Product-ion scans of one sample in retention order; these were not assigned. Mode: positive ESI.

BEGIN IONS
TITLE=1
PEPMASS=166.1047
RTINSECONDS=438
83.0599 7
85.0416 6
120.0481 7
122.0706 6
124.0869 100
125.0701 12
125.9818 8
126.0710 8
148.0856 6
164.0126 7
END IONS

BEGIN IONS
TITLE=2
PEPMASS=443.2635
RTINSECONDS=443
117.0923 77
138.0994 49
159.1044 69
169.1254 46
201.1980 49
262.2481 41
267.1208 46
270.0929 54
289.1385 90
296.1161 44
308.9521 67
331.3154 41
373.1588 54
381.1388 54
403.2605 87
425.1698 54
428.1113 80
441.2510 100
441.3240 67
END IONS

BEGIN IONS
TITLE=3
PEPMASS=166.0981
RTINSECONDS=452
107.0558 5
124.0866 68
125.0643 3
125.0916 7
131.0499 4
137.0823 3
139.1080 3
149.0630 4
166.0976 100
END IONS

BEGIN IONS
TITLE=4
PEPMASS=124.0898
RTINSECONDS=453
123.0566 1
123.0912 15
123.9957 1
124.0862 100
124.1535 1
END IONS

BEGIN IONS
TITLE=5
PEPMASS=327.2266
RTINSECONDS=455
81.0704 10
111.0442 7
123.0791 10
135.1178 8
137.1367 7
157.1247 9
159.1147 8
164.1226 12
165.1165 7
165.1417 7
181.0820 7
213.0663 8
227.0731 8
230.9412 10
266.2644 9
277.1514 7
285.2711 11
289.1908 7
292.1411 8
325.1252 7
325.1646 16
327.2290 100
END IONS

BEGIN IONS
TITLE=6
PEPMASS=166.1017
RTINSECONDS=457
123.0727 3
124.0866 100
125.0872 7
138.0857 4
149.0736 4
150.0647 4
END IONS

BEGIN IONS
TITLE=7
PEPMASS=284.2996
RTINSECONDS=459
80.9479 36
88.0721 44
90.9762 67
95.0836 43
97.0628 67
107.0849 31
108.9181 31
110.1033 34
111.0801 48
126.0995 36
135.1199 67
137.0544 44
137.1282 34
153.1298 56
169.0294 44
177.1520 59
191.1849 85
199.1616 34
218.0737 43
247.2480 44
265.2547 100
281.7237 54
END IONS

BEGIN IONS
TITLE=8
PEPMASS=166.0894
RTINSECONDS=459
82.0478 3
83.0601 5
87.0423 5
109.0600 5
120.0794 5
123.0635 4
124.0866 100
125.0807 12
149.0756 5
149.1081 3
END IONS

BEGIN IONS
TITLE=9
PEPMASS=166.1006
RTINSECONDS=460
81.0420 2
82.0225 2
84.0415 4
107.0615 8
110.0224 2
111.0547 2
120.0811 3
123.0946 2
124.0870 47
125.0795 3
148.0857 7
149.0690 2
149.0896 2
151.0116 8
162.0101 2
166.0973 100
END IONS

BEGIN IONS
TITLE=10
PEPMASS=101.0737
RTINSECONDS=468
83.0853 7
101.0703 100
END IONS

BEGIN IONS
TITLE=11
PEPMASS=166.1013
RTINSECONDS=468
77.0672 4
83.0621 3
84.0467 3
85.0360 5
122.0724 4
124.0872 80
125.0720 7
140.0829 3
148.0862 4
149.0737 3
150.0656 3
166.0978 100
END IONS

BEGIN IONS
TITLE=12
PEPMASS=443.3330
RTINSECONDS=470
84.0879 31
85.0303 30
87.0423 49
121.0642 27
136.0602 26
140.0804 33
161.0387 46
177.0156 56
178.1243 31
178.1633 29
187.1473 33
233.1725 36
298.2593 26
311.1570 47
312.2436 49
337.1126 59
356.3428 27
369.3314 26
373.2669 30
441.3113 47
441.3572 100
443.3394 79
END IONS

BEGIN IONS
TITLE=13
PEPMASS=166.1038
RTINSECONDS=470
81.0415 6
83.0603 7
84.0523 6
108.0070 4
124.0863 100
125.0774 28
126.0874 5
126.1024 4
139.0864 4
141.9784 4
148.0862 15
149.0822 4
151.0099 4
END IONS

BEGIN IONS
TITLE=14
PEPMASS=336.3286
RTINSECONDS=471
107.0594 68
109.0993 71
111.0795 73
165.1636 41
184.0723 59
213.1155 46
254.2531 63
263.2324 51
277.6908 100
322.2636 54
END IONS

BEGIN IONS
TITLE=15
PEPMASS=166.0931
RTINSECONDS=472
83.0603 10
107.0609 7
108.0401 4
124.0871 100
125.0656 10
125.0896 4
126.0666 4
141.0625 4
148.0376 3
148.0919 8
149.0697 6
155.0281 4
END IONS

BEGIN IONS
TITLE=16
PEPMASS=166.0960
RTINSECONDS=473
83.0614 3
84.0393 5
106.0651 2
107.0595 3
109.0616 2
124.0610 2
124.0867 47
125.0322 3
125.0767 11
126.8564 1
132.0717 2
143.9433 1
148.0822 5
151.0087 2
160.9942 2
166.0978 100
END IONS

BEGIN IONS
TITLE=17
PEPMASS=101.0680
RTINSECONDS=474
83.0840 14
97.0025 11
98.0061 8
101.0695 100
END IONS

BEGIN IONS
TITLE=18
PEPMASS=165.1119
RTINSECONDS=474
111.0557 4
121.9748 4
123.0438 12
124.0861 100
125.0860 19
139.0860 5
148.0908 4
165.1148 24
END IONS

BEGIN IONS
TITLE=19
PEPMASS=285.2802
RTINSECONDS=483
80.9513 9
81.0655 8
85.0847 8
85.1024 19
89.0594 13
101.0623 6
111.1160 6
117.0921 16
124.0432 9
125.1339 10
145.1187 7
149.1186 8
153.1241 8
173.1290 6
174.1048 7
191.1608 11
193.0268 7
223.2338 6
224.9754 8
265.2518 10
283.2684 11
285.2820 100
END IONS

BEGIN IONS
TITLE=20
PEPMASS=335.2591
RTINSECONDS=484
81.0690 26
95.0844 10
132.9499 8
135.1201 10
149.0671 7
161.1289 10
169.0332 11
175.1152 7
200.1530 7
243.2123 8
251.1698 10
253.1802 12
277.1099 8
277.1720 10
293.2011 8
319.2512 8
319.3026 11
328.8863 11
333.1622 7
333.2425 8
333.3097 11
335.2549 100
END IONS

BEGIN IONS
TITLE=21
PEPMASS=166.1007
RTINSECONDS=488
83.0560 6
108.0059 3
122.0701 3
124.0862 100
125.0744 9
148.0873 10
166.0980 94
END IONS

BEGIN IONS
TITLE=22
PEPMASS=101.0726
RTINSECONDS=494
83.0769 4
101.0710 100
END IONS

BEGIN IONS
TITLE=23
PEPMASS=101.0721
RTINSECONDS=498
83.0857 21
101.0714 100
END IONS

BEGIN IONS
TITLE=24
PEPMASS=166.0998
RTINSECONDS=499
83.0570 4
84.0421 3
99.0589 4
107.0156 2
124.0449 2
124.0868 75
125.0545 8
125.0708 7
125.0881 7
147.1026 4
148.0860 17
149.0812 3
151.0099 4
151.0992 3
166.0977 100
END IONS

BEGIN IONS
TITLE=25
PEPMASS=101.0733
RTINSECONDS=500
83.0859 5
98.0064 5
98.0215 6
101.0711 100
END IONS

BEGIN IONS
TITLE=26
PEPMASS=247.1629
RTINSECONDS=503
80.9514 6
83.0607 4
107.0584 8
107.9658 16
108.0617 4
123.8665 4
124.0865 100
125.0884 4
146.0959 6
148.0895 14
162.1014 5
163.0962 5
163.9029 4
165.1192 9
173.0564 4
214.1160 3
225.9040 3
END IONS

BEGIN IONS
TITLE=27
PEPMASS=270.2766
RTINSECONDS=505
107.0818 34
133.1019 28
148.0811 33
149.0737 93
156.0095 24
172.1694 46
201.0917 27
201.9593 28
202.9586 34
204.1419 46
214.1094 39
225.1460 31
229.1288 34
230.1434 100
254.0987 51
END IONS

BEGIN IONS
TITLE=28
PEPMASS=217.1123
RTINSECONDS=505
80.9484 100
135.0675 30
148.9385 20
160.0884 23
END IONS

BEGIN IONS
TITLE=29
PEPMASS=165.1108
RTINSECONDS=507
79.0536 6
84.0434 10
122.0897 6
123.0951 6
124.0528 10
124.0875 100
125.0730 8
125.0880 8
125.9705 5
137.0605 6
137.0861 4
142.9762 4
148.0858 14
165.1121 38
END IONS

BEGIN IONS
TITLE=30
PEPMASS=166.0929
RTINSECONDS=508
123.0875 4
124.0523 3
124.0885 100
125.0691 7
125.0910 11
148.0867 19
149.0771 5
END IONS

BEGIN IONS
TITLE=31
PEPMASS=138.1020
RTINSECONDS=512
137.0526 4
137.0708 10
137.1078 28
138.0651 6
138.1017 100
END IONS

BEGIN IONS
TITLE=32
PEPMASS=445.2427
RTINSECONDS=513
101.0683 7
149.1342 8
154.9968 7
176.9948 9
185.8865 8
195.0845 8
231.0905 7
263.9520 8
265.1258 7
321.1049 7
331.1080 7
389.1720 11
395.2807 7
399.2397 9
404.9760 14
428.4021 7
436.1940 9
442.4331 7
443.1827 8
443.2621 42
443.3343 28
445.2371 100
END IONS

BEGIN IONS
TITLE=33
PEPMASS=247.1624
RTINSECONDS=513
80.9463 4
124.0862 100
125.0882 14
165.1093 9
184.9507 3
190.1163 6
206.1410 5
207.1568 3
229.1038 4
247.1659 11
END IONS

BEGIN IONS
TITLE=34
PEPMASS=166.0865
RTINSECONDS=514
83.0591 7
84.0442 4
92.8621 3
124.0867 100
125.0851 9
148.0873 11
END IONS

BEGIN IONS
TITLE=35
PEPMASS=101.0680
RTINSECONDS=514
83.0456 3
83.0832 16
101.0709 100
END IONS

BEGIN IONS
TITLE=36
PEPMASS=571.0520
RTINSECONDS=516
81.0317 17
97.0662 9
117.0879 13
176.1348 8
186.1197 13
216.1661 12
233.1750 12
235.1538 9
244.1665 10
248.1652 9
265.2729 13
270.2853 8
282.2742 10
337.1053 8
389.8932 8
437.1887 7
477.4533 10
526.3630 7
568.5627 16
569.2931 23
569.5364 10
571.0508 100
END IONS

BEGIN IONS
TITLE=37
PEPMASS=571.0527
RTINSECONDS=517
81.0296 36
83.0872 7
99.0804 13
101.0701 14
117.0899 9
164.0120 9
184.8748 7
233.1760 12
244.1714 13
244.1916 10
247.8311 22
264.2741 10
273.1902 15
295.9252 9
300.2850 22
301.2943 11
313.1926 7
389.2530 10
436.9793 8
532.3573 10
568.5651 35
571.0521 100
END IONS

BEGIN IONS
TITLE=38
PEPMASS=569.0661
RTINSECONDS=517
87.0462 25
90.9719 25
99.0396 29
161.1313 28
172.1153 30
175.1295 33
186.1250 29
215.1428 40
218.9811 35
244.1716 32
252.2717 30
256.8203 31
273.1820 56
282.2870 75
283.2876 42
300.2854 100
430.9160 39
527.3369 35
565.4975 27
566.3972 31
566.5480 51
567.3718 35
END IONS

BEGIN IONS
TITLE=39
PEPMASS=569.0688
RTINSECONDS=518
81.0306 47
95.0895 37
117.0934 59
135.0766 35
174.0721 35
175.1401 35
186.1256 83
264.2667 100
265.2748 58
282.2740 56
300.2952 61
311.3006 37
313.2006 42
362.9394 51
430.9142 37
527.3456 37
548.5182 52
553.4554 45
554.5361 37
566.5533 73
567.5234 36
567.5575 60
END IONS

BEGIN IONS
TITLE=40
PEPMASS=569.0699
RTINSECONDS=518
117.0912 79
175.0645 34
179.0295 33
186.1216 84
215.1458 40
226.9483 41
228.8148 36
233.1733 72
244.1677 48
257.1864 34
264.2640 34
282.2763 79
283.2852 45
300.2903 40
302.2034 63
309.3294 37
476.8328 35
548.5298 35
566.1503 46
566.5609 96
567.3005 35
567.5604 100
END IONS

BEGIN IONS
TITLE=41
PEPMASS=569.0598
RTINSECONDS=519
81.0699 26
117.0901 49
175.1323 27
186.1233 32
215.1419 31
226.9511 39
244.1642 25
264.2646 47
267.1813 22
267.8476 21
273.1951 26
274.1917 42
282.2805 34
285.8024 21
300.2921 38
342.2209 23
352.8007 23
362.9879 25
527.3511 21
548.5385 25
566.5578 100
567.5534 66
END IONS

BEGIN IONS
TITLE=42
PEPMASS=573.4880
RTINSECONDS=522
83.0791 5
101.0568 5
164.0130 5
184.8926 7
188.0074 5
235.0256 7
293.2314 5
309.0282 5
449.2422 5
504.4446 5
527.3382 8
531.1370 6
570.0391 5
570.1283 6
570.1768 5
570.3786 11
570.7177 66
571.0508 100
571.2729 7
571.3948 42
571.6539 6
571.7198 33
END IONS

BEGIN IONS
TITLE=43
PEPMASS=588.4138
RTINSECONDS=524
81.0306 61
122.1062 30
138.0549 32
184.0726 28
185.8946 26
186.0751 47
187.1466 47
215.1378 44
219.1864 37
254.9582 27
261.2211 100
265.2705 36
297.1288 29
313.2681 63
331.9556 27
335.2701 54
339.3387 27
352.7940 33
352.8985 31
540.7329 32
564.1872 27
567.4160 31
END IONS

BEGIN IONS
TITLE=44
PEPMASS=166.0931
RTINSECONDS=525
82.0268 5
83.0610 6
124.0862 100
125.0816 5
148.0829 9
END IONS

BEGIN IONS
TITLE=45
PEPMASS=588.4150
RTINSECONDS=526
82.0350 62
90.9761 81
117.0912 62
139.0946 48
144.1161 66
159.1128 50
186.8981 58
195.9756 55
204.0799 50
234.1830 53
264.2708 100
302.1759 53
306.2123 59
313.2754 70
403.2657 78
433.3030 50
474.9539 66
475.9904 50
494.9052 50
509.8641 48
571.3210 70
585.4426 62
END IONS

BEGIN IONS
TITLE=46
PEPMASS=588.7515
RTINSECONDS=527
81.0288 41
121.0993 37
157.1050 36
159.1406 37
162.9643 46
168.0664 44
175.1433 72
215.1436 64
233.1767 100
247.8277 35
263.2034 38
264.2643 94
313.2002 45
349.2457 47
369.7912 36
438.2995 46
447.2893 51
464.7421 36
511.5098 46
564.4432 35
568.4022 41
586.0455 44
END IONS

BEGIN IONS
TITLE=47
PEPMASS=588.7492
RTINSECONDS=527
86.0990 44
90.9769 26
175.1308 100
186.1251 80
204.0947 27
206.1457 30
208.9117 26
215.1433 39
233.1763 33
244.1654 39
247.8004 31
247.8302 38
248.1713 27
252.8754 35
261.2197 44
267.1758 38
274.9609 26
284.8233 28
306.1993 27
575.7347 26
585.4662 32
END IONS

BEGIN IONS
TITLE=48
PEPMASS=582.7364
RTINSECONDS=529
80.9477 40
81.0302 68
99.0846 45
117.0896 100
175.1318 65
175.1508 48
178.1123 42
186.1231 53
195.1633 39
215.1438 72
244.1601 60
245.2392 41
263.2453 53
263.9557 51
299.1472 47
311.1767 39
313.2025 60
371.7585 53
376.7612 39
445.2581 39
447.3123 67
563.3823 44
END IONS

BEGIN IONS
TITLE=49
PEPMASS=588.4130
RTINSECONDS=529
81.0299 88
117.0920 50
135.1134 33
182.0296 33
184.8893 100
203.1425 33
215.1452 57
216.9275 34
228.8206 32
233.1791 36
244.1658 53
247.8355 55
291.2236 32
302.2072 45
316.2459 35
331.2080 37
371.2355 35
493.8378 36
569.3264 36
585.5717 35
588.4216 44
END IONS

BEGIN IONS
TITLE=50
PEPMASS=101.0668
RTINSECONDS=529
83.0812 4
84.0881 3
101.0702 100
END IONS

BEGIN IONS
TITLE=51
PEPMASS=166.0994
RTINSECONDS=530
97.0783 3
124.0868 100
125.0704 3
125.0916 4
126.0687 5
148.0878 13
149.0695 4
166.0975 92
END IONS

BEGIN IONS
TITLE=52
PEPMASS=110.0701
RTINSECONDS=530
79.0004 4
97.0081 5
106.0154 15
110.0706 100
END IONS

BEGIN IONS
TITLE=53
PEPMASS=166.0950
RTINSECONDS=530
85.0369 6
107.0603 2
123.0907 4
124.0858 78
124.1200 3
125.0806 10
131.1488 3
148.0867 11
149.0828 2
151.0103 3
166.0965 100
END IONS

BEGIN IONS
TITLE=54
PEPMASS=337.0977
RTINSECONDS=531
123.0412 35
132.9834 47
137.1098 31
152.0048 81
153.0423 34
169.0361 100
172.0863 76
179.0694 32
179.1141 40
182.9923 40
206.1012 39
207.0530 32
219.0676 55
235.1032 35
237.1067 45
276.0529 42
277.1417 35
277.1759 32
291.1777 55
319.2654 44
335.1448 37
335.2186 37
END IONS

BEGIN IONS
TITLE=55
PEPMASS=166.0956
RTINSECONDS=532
107.0606 7
124.0564 3
124.0863 61
125.0837 4
148.0804 3
166.0976 100
END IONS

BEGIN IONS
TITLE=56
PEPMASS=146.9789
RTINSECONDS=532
87.0177 5
104.0458 5
121.9492 4
121.9670 4
123.9638 100
133.9568 18
146.9784 25
END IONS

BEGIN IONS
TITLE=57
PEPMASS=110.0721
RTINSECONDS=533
106.0149 9
110.0702 100
END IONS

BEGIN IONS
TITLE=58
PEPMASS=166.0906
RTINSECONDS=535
83.0580 12
84.0423 7
109.0703 4
123.0916 8
124.0467 5
124.0638 10
124.0866 100
125.0807 16
135.0898 5
148.0817 15
149.0919 3
END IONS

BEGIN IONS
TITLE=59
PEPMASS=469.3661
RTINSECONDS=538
123.0412 47
147.0145 36
179.1144 38
185.8868 38
197.0788 42
206.0944 38
209.0765 42
239.1560 56
251.0936 36
322.1420 49
334.8892 35
348.1080 44
349.1718 40
352.7968 38
353.3242 42
412.1659 49
433.3793 58
451.1689 36
466.5208 44
467.1838 44
467.2607 40
467.3074 100
END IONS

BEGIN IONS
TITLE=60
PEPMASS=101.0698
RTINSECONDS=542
83.0872 14
84.0885 2
98.0716 2
101.0701 100
END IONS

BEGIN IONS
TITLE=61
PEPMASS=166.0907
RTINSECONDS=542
81.0442 5
81.0731 3
83.0551 3
84.0441 10
107.0592 4
123.0919 4
124.0859 100
125.0706 9
125.0884 11
148.0869 5
149.0780 8
END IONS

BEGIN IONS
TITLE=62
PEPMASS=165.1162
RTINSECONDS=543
84.0398 4
107.0612 16
122.0709 4
123.0908 9
124.0868 100
125.0658 5
125.0910 7
147.0947 7
148.0882 25
149.0650 4
END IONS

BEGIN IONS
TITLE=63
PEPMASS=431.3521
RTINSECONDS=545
81.0757 11
137.0952 16
151.0735 15
158.9646 14
162.9962 11
163.1126 20
165.0900 37
166.0860 12
167.0708 53
168.0721 11
201.1241 13
203.1101 11
205.1216 14
207.1075 15
226.9552 36
304.1502 10
428.3144 10
429.2280 15
429.2851 42
429.3334 35
429.3725 100
431.3566 56
END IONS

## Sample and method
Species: Homo sapiens
Acquired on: impact
Preparation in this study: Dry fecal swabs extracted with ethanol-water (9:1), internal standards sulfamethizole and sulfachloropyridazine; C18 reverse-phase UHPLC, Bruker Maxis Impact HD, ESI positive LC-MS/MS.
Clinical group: healthy
Extract: ethanol-water (9:1)
Time: day 6
Method: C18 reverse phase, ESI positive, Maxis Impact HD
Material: feces
Dataset: Malawi Legume Study
Tags: Stool, metabolomics
